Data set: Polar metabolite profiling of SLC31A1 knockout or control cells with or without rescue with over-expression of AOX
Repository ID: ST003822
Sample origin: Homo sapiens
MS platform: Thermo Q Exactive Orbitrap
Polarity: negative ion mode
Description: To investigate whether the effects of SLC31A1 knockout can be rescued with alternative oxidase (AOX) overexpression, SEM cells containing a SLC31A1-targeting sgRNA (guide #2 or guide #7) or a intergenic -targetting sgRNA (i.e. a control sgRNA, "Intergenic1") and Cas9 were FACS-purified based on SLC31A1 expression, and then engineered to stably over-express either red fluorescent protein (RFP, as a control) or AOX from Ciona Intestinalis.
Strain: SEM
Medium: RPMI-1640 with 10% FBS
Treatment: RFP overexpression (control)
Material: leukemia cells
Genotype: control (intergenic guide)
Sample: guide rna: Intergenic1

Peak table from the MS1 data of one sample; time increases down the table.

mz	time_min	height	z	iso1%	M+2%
426.976	3.15	3.1e5	-	-	-
876.871	3.15	2.9e5	-	-	-
165.993	3.15	2.8e5	-	-	-
148.024	3.15	2.5e5	-	-	-
152.982	3.15	2.3e5	-	-	-
427.168	3.15	2.3e5	-	-	-
135.002	3.15	2.0e5	-	-	-
149.043	3.15	1.9e5	-	-	-
185.028	3.15	1.6e5	-	-	-
108.995	3.15	1.3e5	-	-	-
325.020	3.15	1.3e5	-	-	-
426.891	3.17	5.7e5	-	-	-
427.016	3.17	2.2e5	-	-	-
426.696	3.17	1.3e5	-	-	-
400.949	3.17	8.0e4	-	-	-
123.986	3.17	7.7e5	-	-	-
123.008	3.17	4.5e5	-	-	-
133.995	3.17	4.0e5	-	-	-
392.987	3.17	3.4e5	-	-	-
187.960	3.17	3.2e5	-	-	-
85.030	3.17	2.0e5	-	-	-
154.088	3.17	1.8e5	-	-	-
431.933	3.17	1.6e5	-	-	-
262.962	3.17	8.1e4	-	-	-
194.011	3.20	1.4e6	-	-	-
855.892	3.20	5.0e5	1	85	-
175.025	3.20	4.4e5	-	-	-
157.983	3.20	4.0e5	-	-	-
414.920	3.20	2.3e5	-	-	-
200.956	3.20	2.1e5	-	-	-
169.008	3.20	1.9e5	-	-	-
157.962	3.20	1.7e5	-	-	-
96.978	3.20	1.1e5	-	-	-
322.981	3.20	1.1e5	-	-	-
291.957	3.22	1.4e6	-	-	-
229.954	3.22	5.7e5	-	-	-
153.007	3.22	4.9e5	-	-	-
120.009	3.22	4.5e5	-	-	-
290.957	3.22	4.2e5	-	-	-
190.970	3.22	3.7e5	-	-	-
